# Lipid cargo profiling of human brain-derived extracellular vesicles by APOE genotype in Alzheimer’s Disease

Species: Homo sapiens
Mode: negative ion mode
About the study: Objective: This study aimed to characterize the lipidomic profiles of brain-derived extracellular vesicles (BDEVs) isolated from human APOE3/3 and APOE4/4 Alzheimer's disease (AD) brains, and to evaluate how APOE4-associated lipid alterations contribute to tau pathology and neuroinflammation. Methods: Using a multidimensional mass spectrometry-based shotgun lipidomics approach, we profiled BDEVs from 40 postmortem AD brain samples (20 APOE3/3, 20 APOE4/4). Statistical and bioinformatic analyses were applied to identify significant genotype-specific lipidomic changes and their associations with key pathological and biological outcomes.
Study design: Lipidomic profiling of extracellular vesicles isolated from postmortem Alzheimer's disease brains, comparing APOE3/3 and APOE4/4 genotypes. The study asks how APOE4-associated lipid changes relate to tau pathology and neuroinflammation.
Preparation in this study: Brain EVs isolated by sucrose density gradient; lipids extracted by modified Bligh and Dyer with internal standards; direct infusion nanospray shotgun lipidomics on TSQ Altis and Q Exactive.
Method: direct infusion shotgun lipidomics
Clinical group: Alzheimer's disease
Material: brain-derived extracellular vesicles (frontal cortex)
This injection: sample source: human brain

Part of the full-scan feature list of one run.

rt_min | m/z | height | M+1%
2.60 | 807.551 | 6.6e4 | -
2.60 | 851.640 | 6.0e4 | -
2.60 | 756.518 | 6.0e4 | -
2.60 | 949.530 | 5.9e4 | -
2.60 | 821.517 | 5.9e4 | -
2.60 | 934.539 | 5.9e4 | -
2.60 | 858.624 | 5.8e4 | -
2.60 | 845.630 | 5.1e4 | -
2.60 | 819.518 | 5.1e4 | -
2.60 | 858.928 | 4.9e4 | -
2.60 | 769.503 | 4.7e4 | -
2.60 | 858.947 | 4.6e4 | -
2.60 | 736.487 | 4.3e4 | 109
2.60 | 808.932 | 4.3e4 | -
2.60 | 727.493 | 4.2e4 | -
2.60 | 918.949 | 4.2e4 | -
2.60 | 878.933 | 4.2e4 | -
2.60 | 838.524 | 4.1e4 | -
2.60 | 790.960 | 3.9e4 | -
2.60 | 778.539 | 3.9e4 | -
2.60 | 567.951 | 3.9e4 | -
2.60 | 823.565 | 3.8e4 | -
2.61 | 817.936 | 3.6e4 | -
2.61 | 620.945 | 3.3e4 | -
2.61 | 770.937 | 2.9e4 | -
2.63 | 751.547 | 1.1e5 | -
2.63 | 808.950 | 3.9e4 | -
2.63 | 928.929 | 3.5e4 | -
2.63 | 622.373 | 3.4e4 | -
2.63 | 697.610 | 2.8e4 | -
2.63 | 594.379 | 3.4e4 | -
2.66 | 611.096 | 2.3e4 | -
2.67 | 625.945 | 3.3e4 | -
2.67 | 752.850 | 2.0e4 | -
2.68 | 763.526 | 2.5e4 | -
2.69 | 892.950 | 2.4e4 | -
2.69 | 861.945 | 2.4e4 | -
2.69 | 882.514 | 7.3e4 | -
2.69 | 714.499 | 6.1e4 | -
2.69 | 866.520 | 5.7e4 | -
2.69 | 670.960 | 5.0e4 | -
2.69 | 819.517 | 4.6e4 | -
2.69 | 667.945 | 4.6e4 | -
2.69 | 567.950 | 4.5e4 | -
2.69 | 704.961 | 4.4e4 | -
2.69 | 717.942 | 4.3e4 | -
2.69 | 682.508 | 3.9e4 | -
2.69 | 894.625 | 3.8e4 | -
2.69 | 802.960 | 3.7e4 | -
2.69 | 870.514 | 3.7e4 | -
2.69 | 788.977 | 3.7e4 | -
2.69 | 677.492 | 3.6e4 | -
2.69 | 939.837 | 3.6e4 | -
2.69 | 726.481 | 3.4e4 | -
2.69 | 574.957 | 3.3e4 | -
2.69 | 668.964 | 3.2e4 | -
2.69 | 724.529 | 3.2e4 | -
2.69 | 732.483 | 3.2e4 | -
2.69 | 857.541 | 3.2e4 | -
2.70 | 661.547 | 3.6e4 | -
2.70 | 660.554 | 2.8e4 | -
2.70 | 918.949 | 2.3e4 | -
2.74 | 856.499 | 2.8e4 | -
2.75 | 560.591 | 3.2e4 | -
2.76 | 746.514 | 5.6e4 | -
2.78 | 910.465 | 5.4e4 | -
2.78 | 862.609 | 4.1e4 | -
2.78 | 828.487 | 4.1e4 | -
2.78 | 736.488 | 3.8e4 | -
2.78 | 984.827 | 3.5e4 | -
2.78 | 902.840 | 3.1e4 | -
2.78 | 786.948 | 3.1e4 | -
2.78 | 775.936 | 2.8e4 | -
2.79 | 919.638 | 1.3e5 | -
2.79 | 864.650 | 1.1e5 | 86
2.79 | 823.530 | 7.7e4 | -
2.79 | 889.673 | 7.2e4 | -
2.79 | 769.518 | 6.2e4 | -
2.79 | 660.554 | 4.0e4 | -
2.79 | 726.481 | 3.9e4 | -
2.79 | 704.945 | 3.5e4 | -
2.79 | 601.461 | 3.5e4 | -
2.79 | 825.525 | 3.2e4 | -
2.80 | 888.562 | 1.0e5 | -
2.80 | 850.559 | 6.0e4 | 64
2.80 | 827.494 | 6.0e4 | -
2.80 | 838.525 | 5.8e4 | -
2.80 | 819.552 | 5.6e4 | -
2.80 | 627.532 | 5.3e4 | -
2.80 | 859.533 | 5.0e4 | -
2.80 | 656.511 | 4.6e4 | -
2.80 | 935.670 | 4.5e4 | -
2.80 | 971.945 | 4.4e4 | -
2.80 | 698.287 | 4.2e4 | -
2.80 | 727.474 | 3.3e4 | -
2.80 | 627.560 | 3.2e4 | -
2.82 | 941.806 | 1.2e5 | 72
2.82 | 654.560 | 1.2e5 | -
2.82 | 850.666 | 1.0e5 | 73
2.82 | 780.569 | 9.0e4 | 44
